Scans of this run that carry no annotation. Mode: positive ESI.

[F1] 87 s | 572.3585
59.0656|10
88.1114|6
125.0003|15
184.0728|178
185.0745|63
186.0771|42
279.1539|5
369.2054|6
554.3505|34
554.3779|20
555.3216|30
572.3594|999

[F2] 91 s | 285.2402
69.0707|58
81.0746|70
95.0881|91
142.0893|259
155.0278|265
161.1290|138
181.0129|125
193.1247|65
217.2033|91
229.0948|141
235.2106|71
243.1312|97
253.2224|337
267.1625|999

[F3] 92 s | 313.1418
59.0636|35
91.0547|647
111.1134|34
147.1181|40
149.0233|999
151.1134|33
205.0840|379
239.0757|71
239.2050|34
243.1328|34
281.2469|97
295.2645|105
296.2299|75
313.1459|485

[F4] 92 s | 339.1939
133.0636|336
189.1269|999
256.9661|50
321.2861|50
339.1975|171

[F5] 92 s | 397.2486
59.0631|300
119.0844|114
133.0620|73
207.1006|75
249.0600|33
256.9618|37
263.1245|126
304.7004|50
329.2575|42
361.2966|40
365.2288|40
365.2800|50
379.3237|51
397.2460|999

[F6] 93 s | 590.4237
133.0855|25
146.9798|46
247.2017|24
291.2349|55
385.2774|44
407.2527|38
407.2759|38
427.3019|21
447.2428|37
447.2733|21
531.2371|127
531.2614|93
573.4014|252
590.4225|999

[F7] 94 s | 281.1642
121.0275|39
122.0300|43
149.0226|528
150.0267|867
151.0287|999
205.0858|70
206.0894|111
207.0920|280
281.1655|406

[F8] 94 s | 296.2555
149.0234|999
205.0855|162
279.1587|184

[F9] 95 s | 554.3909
184.0730|101
478.3308|60
496.3405|999
554.3904|158

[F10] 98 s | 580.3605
184.0730|310
301.1398|59
302.1443|64
522.3511|288
531.2775|12
580.3596|999

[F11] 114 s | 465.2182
119.0866|120
197.0719|121
220.1228|262
222.1360|65
223.1517|130
235.1476|999
237.1636|318
281.1080|129
313.1351|93
331.1478|654
405.1855|78
405.2560|103
433.3590|66
465.2199|709

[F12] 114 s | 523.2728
59.0621|189
104.1069|163
105.1113|35
124.9995|36
184.0730|789
185.0761|219
340.2886|49
505.3459|378
521.7051|59
523.2693|999

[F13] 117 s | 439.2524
59.0631|46
207.1034|38
239.1457|81
240.1531|43
266.2790|53
267.2890|149
285.2984|106
319.1954|999
320.2082|43
379.2164|282
421.2971|87
421.3584|38
422.3629|76
439.2504|404

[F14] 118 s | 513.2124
184.0712|46
186.0775|36
457.1514|999
495.3522|57
513.2104|431

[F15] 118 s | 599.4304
163.1108|203
179.1090|107
184.0707|104
219.1731|999
319.1955|896
321.2119|111
321.2383|222
414.1590|202
470.2255|624
511.3600|401
512.3536|295
526.2878|269
526.3203|142
539.3345|153

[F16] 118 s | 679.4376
184.0653|12
301.1408|12
510.3446|37
532.3309|29
619.2184|11
619.2770|21
619.3044|47
619.3730|11
620.3163|32
621.3911|11
662.3871|56
662.4505|40
662.4650|18
679.4377|999

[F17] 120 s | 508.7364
88.1090|174
88.1163|141
104.1052|47
124.9969|69
184.0811|126
230.2590|141
337.1938|114
367.2799|999
379.1038|120
453.1084|66
491.2850|206

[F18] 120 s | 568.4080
184.0732|104
492.3464|64
510.3566|999
568.4095|153

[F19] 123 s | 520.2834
257.0558|31
313.1187|151
369.1833|37
447.1928|336
503.2548|999
520.2901|233

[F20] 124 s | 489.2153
147.0208|110
321.0293|365
377.0927|999
433.1552|665
489.2189|854

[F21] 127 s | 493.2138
163.0163|36
215.1417|56
223.0521|85
271.2035|83
279.1125|123
321.0312|163
335.1762|242
377.0925|302
433.1555|999
434.2734|125

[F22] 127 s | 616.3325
86.0722|978
86.0970|169
184.0701|155
313.2659|101
453.3576|84
469.3456|95
475.3451|999
498.1429|142
556.1568|109
557.1517|360
557.1666|379
557.2667|125
598.3689|97
599.3152|108

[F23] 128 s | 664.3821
105.0698|35
132.1360|43
184.0730|394
259.1668|33
295.1172|38
517.2192|110
523.3740|39
531.2768|60
535.2319|157
591.2946|60
647.3566|999

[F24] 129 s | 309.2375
69.0716|27
107.0898|17
123.1177|55
127.0862|56
127.1109|37
165.1738|63
180.0790|88
226.0668|111
227.0529|25
280.3173|110
309.2414|999

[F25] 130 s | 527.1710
223.0528|51
280.1209|35
327.1996|39
453.1154|35
454.1271|113
457.1502|82
467.2129|39
471.1208|82
509.1900|35
510.1919|999
510.4034|51
527.1745|839

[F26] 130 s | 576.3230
88.1131|130
119.0865|70
133.0640|15
263.1307|29
280.1671|7
307.1212|8
397.2030|45
411.1797|19
531.2734|221
576.3275|999

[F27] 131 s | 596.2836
88.1140|381
299.1854|44
301.1552|30
317.1059|121
317.1184|132
317.1902|45
318.1167|159
318.2129|61
536.1410|59
536.1846|187
536.2803|187
561.3665|60
579.4102|20
596.2917|999

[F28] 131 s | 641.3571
111.0922|423
153.1376|29
301.1415|58
363.2455|34
363.2942|20
434.1523|16
463.3373|22
464.3303|48
464.3570|140
581.2173|25
605.3607|124
605.3928|32
641.3611|999

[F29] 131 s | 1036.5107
119.0857|35
397.1976|35
411.1827|31
531.2736|999
548.3003|472
1036.5005|617

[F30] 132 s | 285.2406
95.0844|78
109.0991|56
123.1163|68
133.0960|57
142.0810|55
155.0313|57
201.1228|44
225.0459|46
225.2224|233
235.2264|47
253.2161|194
267.2740|91
268.1317|60
285.2402|999

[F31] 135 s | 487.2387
59.0648|19
69.0722|19
149.0415|25
151.0501|31
209.0845|12
217.0983|100
235.1092|174
281.0698|117
427.2753|11
430.0953|11
431.1658|20
444.2461|11
444.2685|20
487.2379|999

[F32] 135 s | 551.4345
119.0843|53
238.1627|25
295.1949|841
313.2050|29
534.2911|298
551.4344|999

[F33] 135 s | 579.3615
301.1396|999
301.2106|234
579.3545|201

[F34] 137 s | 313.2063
91.0556|394
149.0235|475
205.0829|210
239.0741|45
295.1950|999
295.2320|53
313.2063|88

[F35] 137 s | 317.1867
81.0738|20
83.0884|26
187.1450|20
196.9474|41
256.9683|104
264.2313|35
282.2483|91
282.2910|24
299.1702|37
299.1825|25
299.1927|37
300.2469|113
300.2672|152
317.1910|999

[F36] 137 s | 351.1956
89.0616|233
90.0647|96
119.0845|31
133.0872|76
134.0891|66
151.0962|999
152.0998|456
298.9200|63
310.1698|325
333.2977|45
334.3040|582

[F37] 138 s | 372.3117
81.0714|64
95.0870|89
109.1007|53
121.1007|62
133.1030|56
149.1322|56
161.1355|50
175.1459|52
245.2266|540
263.2367|999
337.2741|798
355.1035|59
355.2846|672
372.3076|626

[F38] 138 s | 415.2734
119.0858|74
295.1950|999
296.1960|39
313.2010|36
355.2172|286
397.3122|31

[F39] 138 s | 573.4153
59.0624|16
217.0559|8
261.0360|22
295.1628|6
301.1374|8
317.1902|20
385.2777|10
453.1848|138
513.1823|28
514.3025|10
515.3354|8
515.3588|11
556.2674|8
573.4143|999

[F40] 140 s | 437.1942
217.0576|26
261.0402|78
295.1950|431
336.2263|64
355.2250|31
355.2832|19
377.1293|199
377.1970|550
377.2641|18
378.1989|18
405.3235|18
437.1946|999

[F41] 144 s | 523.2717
59.0621|110
235.1478|14
331.1469|59
389.2004|18
403.2144|218
455.1474|15
463.1436|60
463.1801|15
463.2216|81
463.3112|42
479.2354|20
487.1577|15
506.3603|21
523.2715|999

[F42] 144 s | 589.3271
59.0625|105
149.0705|5
311.2549|34
459.2995|27
459.3167|17
531.2760|12
571.3599|25
587.4441|8
587.5424|5
589.3290|999

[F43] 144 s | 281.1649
121.0304|32
122.0316|37
149.0232|507
150.0260|862
151.0278|999
205.0835|49
206.0946|41
207.0921|203
281.1657|325

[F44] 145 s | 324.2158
101.0639|58
113.0654|31
149.0231|341
180.1106|26
205.0865|242
223.1106|58
279.0879|16
279.1625|317
306.2052|17
306.2768|51
307.2107|68
307.2508|102
307.2830|17
324.2144|999

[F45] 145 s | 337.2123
59.0628|999
319.2906|31

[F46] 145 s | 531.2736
119.0853|289
133.0646|67
235.1478|28
237.1639|14
243.1022|14
263.1293|40
279.1244|18
307.1177|33
397.2014|56
411.1837|61
471.3071|14
472.3110|97
529.5817|16
531.2735|999

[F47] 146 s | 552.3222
88.1145|183
184.0715|258
279.1616|74
331.1405|27
445.0042|31
449.2614|94
476.2368|81
494.1765|49
494.2605|66
494.3401|107
496.3435|717
534.3638|51
535.2944|69
552.3256|999

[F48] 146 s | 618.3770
88.1128|115
184.0776|60
321.2169|47
336.1865|119
427.3088|42
455.3084|29
459.2275|44
477.2353|37
477.3411|90
557.1936|69
558.2484|61
559.1699|24
577.4304|25
618.3823|999

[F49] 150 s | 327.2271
62.0626|7
83.0824|6
98.9821|16
152.0620|12
153.0698|6
174.9937|17
215.0286|7
228.0999|5
233.0355|13
251.0020|22
295.2561|8
309.1553|9
310.2833|12
327.2282|999

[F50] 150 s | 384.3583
59.0616|532
105.0713|74
109.1000|74
241.0814|90
288.9293|123
302.1433|664
321.3111|195
325.2212|157
349.3143|999
366.3300|215
367.2834|278
367.3134|396
367.3298|247
367.3510|153

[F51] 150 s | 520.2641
147.0203|57
321.0285|226
377.0907|646
433.1517|306
447.1646|45
459.2241|243
477.2485|80
479.1947|99
485.3756|48
503.2349|999
503.2935|44

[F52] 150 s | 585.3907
219.1742|392
220.1777|481
221.1810|195
568.3598|17
568.4500|20
585.3915|999

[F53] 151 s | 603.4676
321.2111|999
339.2216|30
542.2084|43
543.2544|34
543.3070|34
568.4045|59
603.4671|934

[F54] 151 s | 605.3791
301.1415|650
321.2209|55
322.2135|76
323.2120|91
327.2289|999
464.3219|121
464.3489|278
520.2820|64
542.2646|44
544.2018|55
545.2382|33
547.3545|172
603.4014|34
605.3708|893

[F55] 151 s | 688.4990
125.0974|34
171.1030|52
184.0727|512
227.1266|271
241.1405|35
313.2840|36
397.2228|528
415.2319|470
483.3659|628
503.3009|105
653.4646|999
659.2664|81
671.3383|39
671.4808|435

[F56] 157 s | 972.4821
581.2408|138
637.3042|999
638.3065|55
654.3323|374
972.4815|316

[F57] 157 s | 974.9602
581.2422|124
637.3043|999
638.3068|96
639.3093|51
654.3256|166
659.2865|694
974.9568|806

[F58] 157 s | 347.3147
69.0685|114
107.0808|142
137.1301|107
151.0975|310
153.0978|227
174.1223|91
200.1436|260
227.0537|138
301.2871|159
313.2712|162
329.2858|999
330.0105|542
330.2718|500
347.3161|214

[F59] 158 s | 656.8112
525.1806|74
526.1854|41
527.1870|73
581.2433|309
582.2469|81
583.2485|356
637.3060|982
638.3107|32
639.3123|999
640.3151|53
648.2932|39
654.3324|147
656.8068|359

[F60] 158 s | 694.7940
59.0632|100
579.5344|999
581.2371|152
637.3064|355
644.3963|37
656.2835|119
686.2869|197
693.1488|39

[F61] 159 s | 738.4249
101.1085|17
102.0919|28
102.1288|187
525.1786|13
581.2429|73
637.3057|258
659.2910|12
738.4184|999

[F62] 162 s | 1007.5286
369.2967|793
370.3008|731
371.2289|96
371.3049|407
581.2409|171
637.2991|999
638.3227|98
654.3336|281
659.2892|263
724.4102|917
737.2847|226
946.5345|91
947.5193|945
947.7347|82

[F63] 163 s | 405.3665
59.0629|999
157.1063|33
238.9143|36
295.1945|148
301.1464|86
344.9774|61
347.2197|80
347.3007|43
370.2687|64
387.3234|88
388.1830|91
388.2966|33

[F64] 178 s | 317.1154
59.0647|19
88.1085|34
95.0876|12
98.9745|28
254.9882|13
256.9488|26
256.9618|104
258.2769|19
272.9455|13
282.2434|47
282.2574|20
300.2305|21
300.2623|21
317.1149|999

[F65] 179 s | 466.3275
57.0739|8
133.0835|21
195.1192|8
239.1470|81
253.1625|12
294.3157|227
301.1336|8
312.3268|130
392.2884|34
448.3140|82
448.3676|10
449.3722|100
449.4054|12
466.3310|999

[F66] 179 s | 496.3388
104.1050|18
184.0742|53
283.1724|36
324.3168|23
329.2093|34
355.3242|322
414.2715|32
435.2816|21
443.3971|17
461.4099|19
478.3307|158
479.3842|17
479.4205|26
496.3435|999

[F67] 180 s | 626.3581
57.0723|13
88.1139|180
213.2232|17
427.2754|47
517.4525|13
528.3921|65
591.4028|110
609.3215|56
609.5201|56
626.3664|999

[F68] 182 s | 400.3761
88.1142|224
183.0822|100
273.2592|126
291.2711|158
311.2931|584
333.2797|103
347.3189|75
351.2933|141
365.3046|279
365.3401|273
382.3208|70
383.3169|235
383.3397|66
400.3787|999

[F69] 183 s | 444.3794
59.0631|278
310.2070|54
324.2171|42
324.2398|39
335.2909|30
363.2835|41
377.3447|65
384.2543|47
395.3093|45
395.3417|30
409.3542|69
427.3474|64
427.3719|107
444.3794|999

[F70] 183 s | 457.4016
59.0638|375
88.1111|68
285.1578|42
295.1966|53
323.2275|141
372.2830|48
390.3328|37
397.2847|78
398.2839|37
416.2776|51
425.3762|85
440.3469|113
440.3904|139
457.4015|999

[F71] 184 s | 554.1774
207.0334|64
223.0624|220
266.9984|146
281.0508|176
297.0848|54
355.0699|557
371.1017|999
420.1883|43
519.1379|52
537.1443|110
554.1738|336

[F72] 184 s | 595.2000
59.0616|237
88.1113|19
184.0797|16
185.0672|16
251.1275|28
317.1159|511
429.9910|37
531.3984|41
533.2350|41
535.0992|124
551.1954|84
578.2526|29
595.1994|999

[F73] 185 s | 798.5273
184.0723|107
391.2859|18
762.5089|63
780.5136|242
798.5193|999

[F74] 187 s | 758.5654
184.0727|109
368.2914|15
413.2649|174
414.2680|242
700.4459|11
740.4091|23
758.5670|999

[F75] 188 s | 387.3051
59.0634|99
149.0718|231
173.1288|116
215.1273|80
301.1363|67
310.2713|203
326.3326|84
327.0775|132
327.2134|105
369.3214|90
369.3309|112
370.3026|75
370.3323|142
387.3019|999

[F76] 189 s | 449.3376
59.0620|410
104.9900|46
307.2477|30
315.2296|58
367.2812|755
389.2603|198
389.3009|26
405.2666|24
449.3383|999

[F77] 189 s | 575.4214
59.0624|59
149.0222|67
149.0707|10
150.0275|20
205.0847|54
206.0898|29
279.1577|117
280.1618|116
310.2768|21
387.3045|159
499.3570|46
517.3697|74
573.5926|9
575.4168|999

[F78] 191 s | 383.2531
301.1400|76
323.2253|999
383.2556|764

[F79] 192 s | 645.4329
301.0790|49
301.1407|999
367.2819|118
504.3685|43
585.3818|43
585.4109|31

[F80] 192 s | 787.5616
184.0744|18
309.2098|106
383.2486|44
401.2665|21
443.2673|525
503.2022|24
635.4946|45
653.4987|40
653.5309|16
667.5250|76
727.4574|19
727.5399|223
787.5596|999

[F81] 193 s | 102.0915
60.0472|999
60.0830|156
102.0929|933

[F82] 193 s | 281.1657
121.0274|36
122.0316|37
149.0233|542
150.0249|809
151.0278|999
205.0842|38
206.0879|65
207.0923|193
281.1649|226

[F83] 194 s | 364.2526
149.0235|36
253.2499|43
254.2574|37
255.2596|73
323.2246|999
327.2934|53
328.2867|32
329.2953|424
347.3051|395
364.2549|115

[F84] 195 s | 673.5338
329.2431|999
367.2802|175
389.2641|55
613.5052|129
673.5306|930

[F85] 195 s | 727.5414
309.2094|97
323.2249|65
383.2500|46
443.2697|180
607.4973|95
667.5179|999
727.5376|109

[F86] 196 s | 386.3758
59.0631|394
151.1448|47
228.1984|53
315.3008|109
327.0711|95
337.3120|209
345.2130|43
351.2766|55
351.3137|95
368.3263|56
369.1235|73
369.2328|67
369.3278|234
386.3780|999

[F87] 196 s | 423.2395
184.0714|88
323.2234|999
323.2492|141
341.1994|455
363.2202|106
382.1878|90
382.2599|763
391.3165|366
391.3362|188
405.2791|326
405.3362|130
405.3707|167
406.3712|130
423.2348|269

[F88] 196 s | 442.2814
323.2266|999
324.2296|78
357.1494|97
365.3469|94
375.3268|180
382.2631|660
389.3470|76
393.3378|471
401.2377|72
407.3516|94
407.3864|112
425.3012|64
425.3658|243
425.4084|128

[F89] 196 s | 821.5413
219.1780|20
294.1057|30
368.1857|31
456.2120|28
506.1925|85
562.2548|107
586.3428|42
618.3170|284
674.3781|94
720.4382|36
730.4378|52
762.4342|34
804.5182|218
821.5292|999

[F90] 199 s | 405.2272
59.0628|44
323.2266|741
345.2177|31
364.2206|26
364.2533|112
387.3220|48
388.3209|29
405.2274|999

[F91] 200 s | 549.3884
119.0847|23
120.0896|12
204.9785|9
263.1290|12
264.1264|9
317.1057|31
398.2049|16
419.3252|32
475.3117|18
489.2557|104
531.3798|57
532.2783|162
540.9025|26
549.3919|999

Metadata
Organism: Mus musculus
Genotype: wild type
Method: positive mode
Material: tibialis anterior skeletal muscle
Project: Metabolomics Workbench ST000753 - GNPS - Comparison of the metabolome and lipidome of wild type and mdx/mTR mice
